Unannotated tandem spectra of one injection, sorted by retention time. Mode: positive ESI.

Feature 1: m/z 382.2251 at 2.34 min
110.071	454
111.074	103
114.053	136
120.080	138
129.103	779
136.078	159
141.101	125
151.128	102
156.076	999
157.076	139
168.115	124
169.133	533
173.127	375
186.124	234
187.077	127
197.129	226
210.141	115
223.158	165
251.150	143
295.192	107
313.205	336
331.220	105

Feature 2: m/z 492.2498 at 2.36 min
104.053	370
110.070	308
110.088	300
113.070	372
129.102	374
136.073	376
152.106	289
161.076	608
164.118	285
166.060	589
187.143	584
189.069	476
197.127	997
201.124	302
215.141	370
217.081	279
223.154	400
237.131	285
254.150	999
272.157	376
278.113	470
327.200	293

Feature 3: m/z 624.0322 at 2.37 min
393.971	25
415.973	21
455.987	27
475.992	27
477.987	42
540.006	118
558.016	44
622.028	999
624.029	26

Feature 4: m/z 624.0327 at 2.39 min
331.954	22
393.969	28
415.972	20
455.987	21
475.991	28
477.990	51
540.006	121
541.008	23
558.016	46
622.029	999
624.031	26

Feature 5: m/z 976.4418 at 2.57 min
175.122	40
255.145	144
272.172	43
301.128	39
343.207	175
344.211	50
423.188	43
440.224	42
458.227	56
459.234	87
483.193	45
501.220	57
622.018	73
626.535	42
664.115	47
677.325	50
678.501	43
824.138	55
890.640	41
958.445	58
974.486	50
976.444	999

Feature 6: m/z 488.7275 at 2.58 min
103.054	49
120.080	999
121.084	75
129.065	37
140.083	47
158.092	55
173.055	45
175.119	109
177.102	118
191.117	58
205.097	45
231.060	35
244.092	41
255.145	296
256.147	48
272.171	95
276.133	78
288.081	94
326.182	49
343.208	248
344.211	54
458.233	125

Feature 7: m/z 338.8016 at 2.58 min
110.073	190
112.083	150
120.081	442
121.086	132
129.098	191
136.075	146
157.090	130
158.090	240
175.119	295
178.053	172
179.067	207
188.070	139
192.047	200
208.075	167
217.081	182
219.097	136
230.091	178
243.094	999
255.145	148
263.076	137
272.175	238
289.118	127

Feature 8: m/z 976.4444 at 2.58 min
115.839	38
136.061	36
157.069	36
175.122	44
255.144	53
272.177	59
276.122	50
302.151	46
326.185	40
343.202	170
380.053	35
447.700	38
458.238	122
458.291	43
469.170	43
587.645	36
596.443	36
616.223	35
622.028	42
644.152	33
756.369	34
976.444	999

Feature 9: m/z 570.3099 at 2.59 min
110.070	95
111.050	73
129.103	97
147.115	84
156.079	110
157.099	117
169.099	115
186.090	224
201.088	85
201.126	75
215.137	999
216.145	104
229.130	159
254.146	131
257.124	302
285.153	116
311.171	80
328.199	133
356.188	248
357.197	85
384.192	78
570.302	164

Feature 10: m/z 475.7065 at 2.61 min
102.057	250
110.071	583
120.079	732
121.082	248
129.101	999
130.087	363
136.072	271
155.081	332
169.134	654
196.067	271
199.108	271
201.118	273
203.067	380
215.104	265
226.119	269
262.137	492
302.147	258
312.152	299
346.087	431
402.173	827
402.669	246
461.115	310

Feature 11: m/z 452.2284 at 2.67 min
102.052	159
110.070	212
119.049	193
129.100	640
136.074	999
159.073	193
169.095	202
170.104	162
173.124	246
175.117	285
181.094	161
186.121	293
201.096	169
212.102	170
216.096	159
227.065	186
244.097	199
255.147	293
305.171	162
323.182	217
341.228	213
450.228	186

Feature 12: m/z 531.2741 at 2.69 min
147.078	309
147.111	354
157.099	290
171.110	240
173.126	363
175.119	211
178.137	211
183.114	440
186.085	266
186.126	301
187.148	247
201.123	367
212.103	211
225.107	234
229.116	268
229.155	999
279.105	226
434.223	215
442.249	228
447.233	262
484.248	230
501.259	258

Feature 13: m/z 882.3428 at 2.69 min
207.113	179
227.103	138
235.108	294
284.125	165
320.126	232
342.126	138
371.158	139
407.157	218
440.165	119
448.172	111
458.191	213
476.197	999
477.205	249
630.223	140
633.243	200
648.247	234
690.267	159
691.289	125
777.297	217
778.342	124
879.422	156
882.342	626

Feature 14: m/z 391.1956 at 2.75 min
104.053	228
110.071	999
113.070	370
129.102	324
130.086	168
147.112	137
155.091	443
156.077	205
161.073	317
186.087	220
189.069	314
240.133	154
249.098	247
257.160	151
258.144	225
266.124	502
267.129	131
285.153	138
288.108	285
305.134	369
323.145	467
332.193	210

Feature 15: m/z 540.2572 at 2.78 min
129.102	302
136.076	999
155.085	393
166.050	469
173.125	182
183.074	364
184.074	294
188.071	228
197.128	225
200.101	232
201.123	206
226.076	219
233.091	437
243.133	364
247.106	214
250.111	222
261.089	183
272.133	183
278.113	685
279.113	178
407.154	201
473.280	396

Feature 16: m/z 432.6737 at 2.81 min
129.102	999
147.076	390
147.113	443
157.133	592
197.124	311
211.141	340
213.084	455
215.136	340
240.130	309
243.133	587
244.164	393
254.114	321
268.112	668
281.097	388
290.108	676
324.119	412
339.126	323
378.148	331
379.144	331
397.155	446
398.151	316
423.664	345

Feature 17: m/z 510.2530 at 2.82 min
115.048	211
120.079	253
129.066	238
129.102	383
130.086	218
136.074	242
143.117	398
147.110	460
157.061	713
172.072	218
175.071	374
201.121	303
203.066	999
240.134	269
258.145	746
259.102	272
260.088	939
276.156	302
327.170	264
345.174	206
388.147	317
447.218	477

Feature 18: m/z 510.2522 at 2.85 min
102.053	225
110.070	334
129.101	530
130.083	295
136.073	248
143.115	308
147.111	261
157.059	557
175.071	315
199.104	219
203.066	999
215.138	302
240.135	422
258.145	401
260.088	911
301.114	236
327.160	664
345.176	233
355.158	353
373.179	234
390.201	229
447.221	248

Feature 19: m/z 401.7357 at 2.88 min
124.074	212
127.086	386
129.100	215
141.102	802
152.072	142
159.113	884
169.098	595
183.150	112
186.123	999
187.109	547
197.091	108
211.142	130
214.115	155
227.102	184
233.113	126
245.112	119
278.152	116
298.173	127
344.181	256
349.707	183
375.258	214
384.714	195

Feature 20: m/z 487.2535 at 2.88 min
102.055	413
104.052	373
129.101	999
136.073	294
143.117	355
146.063	931
147.113	440
174.059	486
185.129	312
187.104	332
199.107	735
200.107	322
201.086	620
227.104	752
240.132	690
251.157	317
275.208	763
276.212	478
303.102	797
355.194	792
374.137	350
386.237	307

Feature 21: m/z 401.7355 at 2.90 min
98.023	180
110.072	213
115.959	160
120.079	133
127.086	653
129.101	360
141.102	727
147.111	209
152.070	215
156.078	141
159.111	760
169.096	445
183.150	165
186.124	999
187.108	282
197.090	124
199.108	165
214.117	243
227.102	292
233.109	150
267.098	140
375.260	126

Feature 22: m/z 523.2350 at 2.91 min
102.053	261
129.101	804
130.086	299
143.117	223
147.113	260
175.118	229
183.148	999
201.122	273
203.068	631
211.143	261
227.108	242
229.118	246
231.063	310
232.063	230
244.129	283
262.139	757
326.172	307
377.165	279
461.112	255
466.694	754
467.185	331
467.694	261

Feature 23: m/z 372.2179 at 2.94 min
102.053	111
104.051	113
110.072	145
120.079	175
125.074	112
129.102	970
130.085	105
136.075	264
143.118	127
147.113	136
157.134	174
173.127	999
174.131	159
185.090	115
186.124	205
199.106	119
201.121	257
213.084	107
215.137	105
229.154	603
247.930	115
297.157	175

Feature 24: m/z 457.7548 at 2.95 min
101.069	223
102.053	210
110.070	371
120.080	239
129.101	356
155.084	285
158.090	494
167.082	245
171.075	214
172.070	242
173.128	396
175.118	573
185.127	178
195.075	196
208.106	211
215.139	999
229.126	493
243.130	554
269.128	250
286.152	240
314.143	238
414.210	179

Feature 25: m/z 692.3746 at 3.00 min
102.053	140
129.102	196
130.050	222
141.102	298
169.096	828
195.076	248
213.086	293
240.135	959
241.081	360
259.093	228
311.174	284
316.114	178
324.120	152
342.129	999
343.131	133
360.142	240
408.221	233
413.161	335
471.323	193
479.259	188
499.298	132
499.810	197

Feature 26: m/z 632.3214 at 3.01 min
120.079	273
129.102	623
145.060	320
159.077	275
171.080	271
173.126	253
185.096	286
185.128	257
187.103	266
202.079	257
217.082	327
242.074	289
244.087	566
258.108	262
260.087	597
267.108	226
286.107	379
331.121	562
374.170	293
384.150	449
402.161	999
515.243	295

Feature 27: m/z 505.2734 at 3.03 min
110.069	921
129.064	395
129.103	999
130.087	682
143.120	397
147.073	459
157.097	430
175.117	392
183.110	535
187.144	957
193.133	528
199.109	705
201.120	640
202.079	542
213.086	459
215.137	892
221.129	578
241.087	412
244.163	484
258.142	408
266.149	636
294.176	384

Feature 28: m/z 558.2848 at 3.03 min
110.072	526
129.102	994
130.086	387
140.072	564
169.065	405
185.090	777
197.130	432
198.125	617
203.100	999
213.084	486
214.154	430
215.141	397
222.122	425
226.116	508
230.112	508
231.099	432
240.097	450
240.134	784
258.109	427
313.187	486
344.179	619
533.256	417

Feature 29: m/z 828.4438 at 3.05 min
101.069	286
212.102	333
226.082	226
227.175	199
244.093	386
258.111	302
262.138	219
270.143	201
323.125	251
335.169	199
341.181	308
341.222	319
359.191	999
381.174	339
400.216	530
470.253	273
488.242	319
643.279	197
739.400	279
817.394	210
826.382	257
828.447	905

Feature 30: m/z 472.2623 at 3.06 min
110.071	745
129.102	999
130.051	385
136.077	466
147.074	644
157.095	336
157.131	366
158.092	377
161.090	353
169.057	385
175.116	413
183.148	404
185.127	449
185.164	669
186.088	307
187.109	370
198.122	320
212.105	389
215.142	360
258.106	502
260.161	349
312.152	319

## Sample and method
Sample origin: Mus musculus
Instrument: maXis
Preparation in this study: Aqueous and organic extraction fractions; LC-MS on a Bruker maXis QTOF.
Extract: aqueous
Dataset: Mouse dataset
